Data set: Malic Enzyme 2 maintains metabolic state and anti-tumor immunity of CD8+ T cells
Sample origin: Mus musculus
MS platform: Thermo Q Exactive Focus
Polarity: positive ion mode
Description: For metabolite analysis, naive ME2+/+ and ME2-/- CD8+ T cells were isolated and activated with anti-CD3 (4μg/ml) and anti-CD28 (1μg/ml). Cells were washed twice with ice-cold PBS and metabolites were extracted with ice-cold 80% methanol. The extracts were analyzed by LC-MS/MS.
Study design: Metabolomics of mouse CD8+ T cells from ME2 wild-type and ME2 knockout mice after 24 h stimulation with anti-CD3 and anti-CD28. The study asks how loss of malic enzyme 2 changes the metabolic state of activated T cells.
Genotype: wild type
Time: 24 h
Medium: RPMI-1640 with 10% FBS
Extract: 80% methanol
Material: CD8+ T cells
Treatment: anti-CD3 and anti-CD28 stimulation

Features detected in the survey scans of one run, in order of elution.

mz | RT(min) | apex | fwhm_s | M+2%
137.071 | 10.91 | 1.4e5 | 5 | -
240.095 | 10.91 | 1.3e5 | 13 | -
104.053 | 10.91 | 1.3e5 | 14 | -
268.893 | 10.91 | 1.3e5 | 42 | -
128.953 | 10.93 | 1.5e6 | 6 | -
203.053 | 10.93 | 9.2e5 | 16 | -
144.102 | 10.93 | 5.7e5 | 5 | -
118.069 | 10.94 | 2.2e5 | 6 | -
118.105 | 10.94 | 1.5e5 | 8 | -
257.147 | 10.96 | 6.8e5 | 6 | -
144.927 | 10.96 | 4.8e5 | 81 | -
235.165 | 10.96 | 2.7e5 | 6 | -
219.027 | 10.96 | 2.2e5 | 14 | -
170.129 | 10.96 | 1.8e5 | 7 | -
216.054 | 10.96 | 1.7e5 | 9 | -
166.084 | 10.96 | 1.4e5 | 9 | -
156.042 | 10.97 | 1.5e6 | 8 | 9
246.134 | 10.97 | 1.6e5 | 8 | -
772.274 | 10.97 | 1.4e5 | 131 | -
130.098 | 10.99 | 9.2e5 | 5 | -
74.071 | 10.99 | 3.8e5 | 5 | -
112.087 | 10.99 | 2.8e5 | 5 | -
247.176 | 10.99 | 2.4e5 | 5 | -
70.065 | 10.99 | 1.8e5 | 8 | -
73.076 | 10.99 | 1.5e5 | 7 | -
204.123 | 11.01 | 1.4e6 | 15 | -
118.083 | 11.01 | 3.0e5 | 5 | -
153.102 | 11.01 | 1.3e5 | 5 | -
274.910 | 11.01 | 1.3e5 | 39 | -
99.092 | 11.04 | 9.6e5 | 8 | -
141.102 | 11.04 | 1.3e5 | 18 | -
188.176 | 11.05 | 2.3e6 | 21 | -
158.165 | 11.05 | 1.0e6 | 64 | -
173.078 | 11.05 | 1.5e5 | 80 | -
115.087 | 11.05 | 1.4e5 | 5 | -
186.995 | 11.07 | 1.5e6 | 9 | -
181.982 | 11.08 | 1.4e5 | 21 | -
139.087 | 11.08 | 1.2e5 | 5 | -
176.139 | 11.10 | 3.6e5 | 10 | -
165.001 | 11.10 | 1.7e5 | 43 | -
396.395 | 11.16 | 1.3e5 | 13 | -
162.929 | 11.16 | 1.3e5 | 41 | -
179.035 | 11.17 | 1.7e6 | 7 | 42
444.380 | 11.17 | 3.3e5 | 12 | -
164.007 | 11.17 | 1.8e5 | 11 | -
388.317 | 11.17 | 1.8e5 | 11 | -
162.009 | 11.19 | 3.0e5 | 11 | -
202.922 | 11.22 | 1.6e5 | 38 | -
142.035 | 11.23 | 1.7e6 | 31 | -
344.985 | 11.23 | 1.0e6 | 41 | -
297.991 | 11.23 | 5.4e5 | 38 | -
204.940 | 11.23 | 2.4e5 | 50 | -
426.988 | 11.23 | 2.3e5 | 39 | -
256.965 | 11.23 | 2.0e5 | 37 | -
296.957 | 11.23 | 1.7e5 | 39 | -
134.997 | 11.23 | 1.3e5 | 31 | -
255.981 | 11.23 | 1.3e5 | 44 | -
128.954 | 11.25 | 1.5e6 | 9 | -
74.096 | 11.25 | 9.3e5 | 11 | -
171.149 | 11.25 | 8.9e5 | 8 | -
182.081 | 11.25 | 6.9e5 | 18 | -
220.971 | 11.25 | 6.1e5 | 61 | -
378.960 | 11.25 | 1.6e5 | 36 | -
85.076 | 11.28 | 2.8e5 | 24 | -
286.943 | 11.28 | 2.5e5 | 33 | -
360.959 | 11.28 | 1.6e5 | 39 | -
181.034 | 11.29 | 1.3e5 | 13 | -
180.031 | 11.31 | 2.6e5 | 7 | -
244.932 | 11.31 | 2.0e5 | 44 | -
104.107 | 11.32 | 1.8e6 | 3 | -
186.995 | 11.32 | 1.6e6 | 18 | -
128.954 | 11.32 | 1.4e6 | 5 | -
302.974 | 11.32 | 4.1e5 | 43 | -
368.946 | 11.32 | 1.4e5 | 37 | -
182.029 | 11.32 | 1.1e5 | 7 | -
125.107 | 11.34 | 1.8e6 | 9 | -
142.134 | 11.34 | 1.7e6 | 9 | -
445.375 | 11.34 | 3.2e5 | 16 | -
183.024 | 11.34 | 1.7e5 | 15 | -
169.986 | 11.35 | 1.3e6 | 5 | -
389.312 | 11.35 | 1.9e5 | 16 | -
502.974 | 11.35 | 1.6e5 | 36 | -
362.929 | 11.38 | 1.3e5 | 39 | -
338.968 | 11.40 | 5.8e5 | 37 | -
420.971 | 11.40 | 3.6e5 | 36 | -
128.954 | 11.42 | 1.3e6 | 4 | -
193.118 | 11.42 | 6.8e5 | 15 | -
183.085 | 11.42 | 1.2e5 | 14 | -
169.986 | 11.43 | 1.6e6 | 5 | -
116.071 | 11.43 | 9.8e5 | 20 | -
316.002 | 11.43 | 2.6e5 | 27 | -
138.968 | 11.45 | 3.6e5 | 65 | -
187.945 | 11.45 | 3.1e5 | 68 | -
165.055 | 11.45 | 2.5e5 | 22 | -
285.964 | 11.45 | 2.1e5 | 23 | -
119.086 | 11.45 | 1.4e5 | 58 | -
460.963 | 11.45 | 1.1e5 | 33 | -
142.035 | 11.46 | 1.8e6 | 10 | -
128.954 | 11.46 | 1.2e6 | 9 | -
199.039 | 11.46 | 6.0e5 | 68 | -
